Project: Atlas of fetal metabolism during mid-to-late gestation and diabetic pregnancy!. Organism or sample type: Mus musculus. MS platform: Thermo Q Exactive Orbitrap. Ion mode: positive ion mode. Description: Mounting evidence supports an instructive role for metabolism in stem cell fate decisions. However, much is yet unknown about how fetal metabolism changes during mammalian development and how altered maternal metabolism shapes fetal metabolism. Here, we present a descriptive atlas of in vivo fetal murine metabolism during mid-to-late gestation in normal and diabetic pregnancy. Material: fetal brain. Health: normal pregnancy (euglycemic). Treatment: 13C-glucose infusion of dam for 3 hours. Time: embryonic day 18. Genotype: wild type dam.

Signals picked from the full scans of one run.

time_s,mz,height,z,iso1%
292,235.1648,2.8e4,-,-
292,368.1478,2.7e4,-,-
292,357.1871,1.8e4,-,-
292,333.1679,1.7e4,-,-
292,171.0762,1.6e4,-,-
292,216.0662,1.5e4,-,-
296,130.0499,1.7e5,-,-
296,150.0521,1.6e5,-,-
296,307.0431,1.3e5,1,14
296,418.1380,1.0e5,1,18
296,118.1038,9.7e4,-,-
296,338.1370,6.4e4,-,-
296,194.0220,6.3e4,-,-
296,388.1888,4.7e4,-,-
296,172.0400,3.9e4,-,-
296,132.1239,3.6e4,-,-
296,236.1123,2.5e4,-,-
296,227.0424,2.2e4,-,-
296,405.1089,1.8e4,-,-
296,434.3336,1.7e4,-,-
296,213.0752,1.7e4,-,-
296,532.2670,1.3e4,-,-
299,118.0898,1.6e5,-,-
299,102.0553,3.9e4,-,-
299,341.1347,3.5e4,-,-
299,176.1391,2.7e4,-,-
299,191.1024,2.3e4,-,-
299,155.0448,1.8e4,-,-
299,132.9908,1.8e4,-,-
302,150.0644,1.3e5,-,-
302,250.1554,9.2e4,1,16
302,150.0632,9.0e4,-,-
302,132.0634,7.2e4,-,-
302,118.0777,6.2e4,-,-
302,205.1743,5.6e4,-,-
302,217.1178,4.6e4,-,-
302,172.0601,3.9e4,-,-
302,150.0458,3.9e4,-,-
302,150.0682,3.3e4,-,-
302,228.0351,2.1e4,-,-
302,146.1650,2.0e4,-,-
302,416.0271,1.9e4,-,-
302,502.1570,1.9e4,-,-
302,446.0690,1.9e4,-,-
302,332.0958,1.7e4,-,-
302,126.0661,1.6e4,-,-
302,392.1474,1.5e4,-,-
302,198.1236,1.3e4,-,-
302,274.2733,1.1e4,-,-
305,150.0106,1.8e5,1,8
305,150.0766,1.7e5,-,-
305,146.0598,1.6e5,-,-
305,243.0525,1.4e5,1,16
305,119.0162,8.7e4,-,-
305,118.1051,6.0e4,-,-
305,150.0329,5.0e4,-,-
305,375.2016,4.5e4,-,-
305,249.0604,4.4e4,-,-
305,205.1060,4.2e4,-,-
305,206.0943,3.5e4,-,-
305,354.1472,3.4e4,-,-
305,393.1759,2.4e4,-,-
305,354.1319,2.1e4,-,-
305,336.1760,2.0e4,-,-
305,170.0421,2.0e4,-,-
305,128.0706,1.8e4,-,-
305,205.0565,1.4e4,-,-
305,154.0718,1.2e4,-,-
305,110.0716,1.2e4,-,-
305,279.1005,1.0e4,-,-
308,144.0806,1.0e5,-,-
308,258.1079,9.6e4,-,-
308,372.1504,7.7e4,-,-
308,159.0914,7.4e4,-,-
308,136.0425,7.1e4,-,-
308,118.0665,6.1e4,-,-
308,308.1596,4.8e4,-,-
308,170.0597,4.2e4,-,-
308,227.0634,3.6e4,-,-
308,138.0381,3.0e4,-,-
308,188.0981,2.0e4,-,-
308,166.0529,1.9e4,-,-
308,175.1075,1.5e4,-,-
311,191.0548,9.2e4,-,-
311,114.0551,6.1e4,-,-
311,218.1133,4.5e4,-,-
311,199.0632,4.0e4,-,-
311,205.0174,4.0e4,-,-
311,316.1611,3.9e4,-,-
311,443.2278,2.9e4,-,-
311,147.1013,1.8e4,-,-
311,155.1064,1.6e4,-,-
311,143.0724,1.4e4,-,-
315,205.0820,1.2e5,-,-
315,212.1250,1.1e5,-,-
315,245.1603,8.2e4,-,-
315,132.0655,6.4e4,-,-
315,205.0637,5.2e4,-,-
315,149.0638,3.6e4,-,-
315,106.0502,3.1e4,-,-
315,208.0813,2.9e4,-,-
315,404.9840,2.4e4,-,-
315,261.1804,2.3e4,-,-
315,428.0795,2.2e4,-,-
315,406.1808,2.2e4,-,-
315,184.0721,2.1e4,-,-
315,129.0659,1.8e4,-,-
315,270.1443,1.4e4,-,-
318,232.1174,8.1e4,-,-
318,266.1019,4.5e4,-,-
318,201.0863,4.1e4,-,-
318,138.0366,3.7e4,-,-
318,138.0978,3.2e4,-,-
318,512.1726,3.1e4,-,-
318,538.0946,2.6e4,-,-
318,261.0840,2.5e4,-,-
318,426.1859,2.1e4,-,-
318,310.1751,1.8e4,-,-
318,277.1986,1.6e4,-,-
318,264.0476,1.6e4,-,-
318,198.1123,1.5e4,-,-
318,734.5651,1.4e4,-,-
321,212.1309,1.5e5,-,-
321,213.1229,1.5e5,1,14
321,261.1439,8.9e4,-,-
321,279.0290,8.8e4,-,-
321,239.0076,7.3e4,-,-
321,301.0108,7.0e4,-,-
321,371.1569,6.8e4,-,-
321,327.0071,6.3e4,-,-
321,445.0600,6.2e4,-,-
321,147.0762,5.1e4,-,-
321,322.0517,4.3e4,-,-
321,295.1282,3.6e4,-,-
321,232.0939,3.4e4,-,-
321,483.1185,3.3e4,-,-
321,212.1184,3.0e4,-,-
321,448.1816,3.0e4,-,-
321,382.0920,2.8e4,-,-
321,182.0480,2.8e4,-,-
321,501.0555,2.7e4,-,-
321,512.0982,2.7e4,-,-
321,412.1390,2.7e4,-,-
321,287.0146,2.5e4,-,-
321,119.0703,2.5e4,-,-
321,227.1135,2.3e4,-,-
321,509.1144,2.2e4,-,-
321,450.0947,1.9e4,-,-
321,199.1690,1.8e4,-,-
321,257.1238,1.8e4,-,-
321,527.0518,1.8e4,-,-
321,317.1534,1.8e4,-,-
321,243.1369,1.6e4,-,-
321,367.1427,1.5e4,-,-
321,171.1717,1.4e4,-,-
321,180.1016,1.4e4,-,-
321,122.0601,1.3e4,-,-
321,284.0983,1.1e4,-,-
324,224.1124,1.8e5,1,10
324,212.0840,1.6e5,-,-
324,348.1409,9.2e4,-,-
324,212.1031,8.9e4,-,-
324,217.1543,8.4e4,-,-
324,212.1115,8.1e4,-,-
324,217.0677,7.5e4,-,-
324,245.0157,6.7e4,-,-
324,188.1279,5.6e4,-,-
324,166.1072,4.5e4,-,-
324,359.1838,4.3e4,-,-
324,215.1386,3.7e4,-,-
324,186.0758,3.5e4,-,-
324,201.0814,3.0e4,-,-
324,197.0583,2.9e4,-,-
324,138.0112,2.9e4,-,-
324,266.1228,2.8e4,-,-
324,645.1043,2.7e4,-,-
324,656.1471,2.4e4,-,-
324,245.0894,1.9e4,-,-
324,429.2444,1.9e4,-,-
324,146.0269,1.9e4,-,-
324,431.0636,1.8e4,-,-
324,82.9892,1.8e4,-,-
324,420.1964,1.6e4,-,-
324,215.1023,1.6e4,-,-
324,104.0673,1.4e4,-,-
327,222.0967,1.9e5,1,10
327,396.1076,7.4e4,-,-
327,212.0732,4.7e4,-,-
327,212.1387,4.5e4,-,-
327,174.1486,4.3e4,-,-
327,200.9748,3.5e4,-,-
327,325.1597,3.2e4,-,-
327,201.1250,2.8e4,-,-
327,130.0796,2.8e4,-,-
327,244.1909,2.7e4,-,-
327,244.1171,2.7e4,-,-
327,182.1021,2.5e4,-,-
327,278.1339,2.4e4,-,-
327,230.1018,2.3e4,-,-
327,529.2176,2.3e4,-,-
327,456.1025,2.0e4,-,-
327,466.1179,1.9e4,-,-
327,260.0693,1.8e4,-,-
327,171.0882,1.7e4,-,-
327,100.1124,1.5e4,-,-
327,173.0806,1.4e4,-,-
327,192.0864,1.4e4,-,-
327,143.1065,1.1e4,-,-
330,204.0864,1.5e5,-,-
330,212.0864,1.1e5,-,-
330,118.1023,8.8e4,-,-
330,266.0741,7.5e4,-,-
330,292.1496,6.5e4,-,-
330,158.0446,5.5e4,-,-
330,212.0524,5.3e4,-,-
330,312.1646,4.3e4,-,-
330,422.1038,3.8e4,-,-
330,196.0966,2.1e4,-,-
330,238.1279,2.0e4,-,-
330,180.0864,1.5e4,-,-
330,304.2475,1.3e4,-,-
333,356.2170,1.3e5,1,18
333,118.0536,1.3e5,1,11
333,130.0696,1.2e5,-,-
333,130.1038,6.6e4,-,-
333,339.1754,6.0e4,-,-
333,245.0763,4.8e4,-,-
333,130.1005,4.5e4,-,-
333,238.0740,3.6e4,-,-
333,212.0781,3.1e4,-,-
333,288.2023,2.7e4,-,-
333,500.2955,2.6e4,-,-
333,197.0530,2.6e4,-,-
333,104.0989,2.5e4,-,-
333,334.1753,2.3e4,-,-
333,353.1910,1.8e4,-,-
333,244.1103,1.6e4,-,-
333,119.1237,1.5e4,-,-
333,213.1797,1.3e4,-,-
333,192.1670,1.2e4,-,-
336,130.0464,1.5e5,-,-
336,84.0813,1.4e5,-,-
336,118.0818,1.3e5,-,-
336,118.0828,1.2e5,-,-
336,130.1244,9.6e4,-,-
336,373.1709,9.5e4,-,-
336,120.0905,8.5e4,-,-
336,118.0690,8.4e4,-,-
336,352.1702,7.7e4,-,-
336,368.2170,7.3e4,-,-
336,351.1752,7.0e4,-,-
336,130.0822,5.9e4,-,-
336,300.1910,5.2e4,-,-
336,304.1495,5.1e4,-,-
336,130.0662,4.6e4,-,-
336,272.0887,3.0e4,-,-
336,172.0366,2.4e4,-,-
336,104.0823,2.3e4,-,-
336,81.0452,2.1e4,-,-
336,283.0319,2.0e4,-,-
336,233.1492,1.8e4,-,-
336,227.0691,1.7e4,-,-
336,435.2073,1.6e4,-,-
336,188.1027,1.5e4,-,-
336,253.0813,1.3e4,-,-
336,168.0653,1.3e4,-,-
336,170.1162,1.2e4,-,-
340,152.0565,1.8e5,-,-
340,212.0593,1.5e5,-,-
340,119.0834,6.9e4,-,-
340,235.0920,5.9e4,-,-
340,364.1704,5.7e4,-,-
340,244.0794,5.5e4,-,-
340,131.0833,5.3e4,-,-
340,118.1039,5.1e4,-,-
340,378.1318,4.9e4,-,-
340,155.0101,4.9e4,-,-
340,212.1082,4.0e4,-,-
340,281.1348,3.6e4,-,-
340,319.1128,3.4e4,-,-
340,478.1453,2.9e4,-,-
340,252.0859,2.4e4,-,-
340,177.0866,2.4e4,-,-
340,103.0505,2.3e4,-,-
340,176.1279,2.3e4,-,-
340,457.1890,2.2e4,-,-
340,252.1183,2.2e4,-,-
340,259.1648,2.1e4,-,-
340,196.0633,1.9e4,-,-
340,338.1546,1.9e4,-,-
340,162.0499,1.7e4,-,-
340,145.0969,1.7e4,-,-
340,282.0480,1.5e4,-,-
343,194.1020,1.3e5,-,-
343,118.1212,1.1e5,-,-
343,257.0736,8.0e4,-,-
343,167.0911,6.9e4,-,-
343,130.1590,3.4e4,-,-
343,273.0476,3.2e4,-,-
343,130.1058,3.2e4,-,-
343,152.0678,2.6e4,-,-
343,130.0761,2.1e4,-,-
343,212.0695,2.1e4,-,-
343,174.0387,1.4e4,-,-
343,216.1226,1.4e4,-,-
343,174.0499,1.4e4,-,-
343,357.2012,1.2e4,-,-
343,306.1806,1.2e4,-,-
346,120.0837,1.6e5,-,-
346,212.1782,1.4e5,-,-
346,160.0966,9.7e4,-,-
346,116.0350,8.4e4,-,-
346,316.1147,7.8e4,-,-
346,359.1551,4.6e4,-,-
346,240.1084,4.1e4,-,-
346,267.1192,3.4e4,-,-
346,116.1434,3.0e4,-,-
349,245.1489,1.2e5,-,-
349,350.1547,5.5e4,-,-
349,337.1595,5.2e4,-,-
349,189.1482,1.7e4,-,-
353,116.0916,1.1e5,-,-
353,116.0894,1.1e5,-,-
353,117.0598,1.0e5,-,-
353,786.1617,5.4e4,-,-
353,237.1957,3.3e4,-,-
353,171.0893,2.7e4,-,-
353,428.2376,2.4e4,-,-
353,381.1787,2.3e4,-,-
353,434.1758,1.7e4,-,-
356,117.1066,1.6e5,-,-
356,354.2013,1.3e5,1,23
356,309.1469,8.8e4,-,-
356,160.0342,7.7e4,-,-
356,234.1434,7.4e4,-,-
356,498.2789,4.6e4,-,-
356,253.1153,3.5e4,-,-
356,235.1467,2.5e4,-,-
356,133.0969,1.9e4,-,-
359,248.1234,1.7e5,1,17
359,286.1754,9.1e4,1,26
359,71.0691,8.2e4,-,-
359,119.0486,6.9e4,-,-
359,119.0784,6.4e4,-,-
359,154.0263,5.9e4,-,-
359,72.0725,4.4e4,-,-
359,445.1636,4.0e4,-,-
359,196.0802,2.6e4,-,-
359,416.0270,2.4e4,-,-
359,231.0405,2.4e4,-,-
359,164.0737,2.2e4,-,-
362,284.0981,6.2e4,-,-
362,182.0531,3.6e4,-,-
362,279.1005,2.9e4,-,-
362,220.0926,2.8e4,-,-
362,272.0795,2.7e4,-,-
362,182.0479,2.0e4,-,-
362,231.2286,1.9e4,-,-
365,115.0505,1.4e5,-,-
365,297.1438,1.2e5,-,-
365,219.1335,1.2e5,-,-
365,226.0445,1.0e5,-,-
365,158.0922,9.9e4,-,-
365,123.0441,8.1e4,-,-
365,182.0161,8.1e4,-,-
365,157.0970,6.9e4,-,-
365,182.1477,5.3e4,-,-
365,182.0726,4.8e4,-,-
365,182.0564,4.5e4,-,-
365,244.1285,4.3e4,-,-
365,220.0366,4.3e4,-,-
365,111.0555,4.2e4,-,-
365,306.0803,3.2e4,-,-
365,106.0865,3.2e4,-,-
365,190.1435,3.0e4,-,-
365,218.1019,2.8e4,-,-
365,169.1333,2.2e4,-,-
365,100.1125,1.5e4,-,-
368,204.0628,1.1e5,-,-
368,147.0438,1.0e5,-,-
368,162.0960,6.3e4,-,-
368,372.0826,5.9e4,-,-
368,313.1513,5.5e4,-,-
368,371.1121,4.7e4,-,-
368,330.1682,4.6e4,-,-
368,116.0969,4.0e4,-,-
368,363.1541,3.2e4,-,-
368,155.0425,3.0e4,-,-
368,180.0687,2.5e4,-,-
368,224.0584,2.4e4,-,-
371,162.1030,1.4e5,-,-
371,254.1229,1.1e5,-,-
371,116.0782,1.1e5,-,-
371,369.2121,4.8e4,-,-
371,243.1081,2.9e4,-,-
371,183.0780,2.8e4,-,-
371,160.1193,2.6e4,-,-
371,452.3203,2.1e4,-,-
371,171.0990,1.9e4,-,-
375,162.0842,1.3e5,-,-
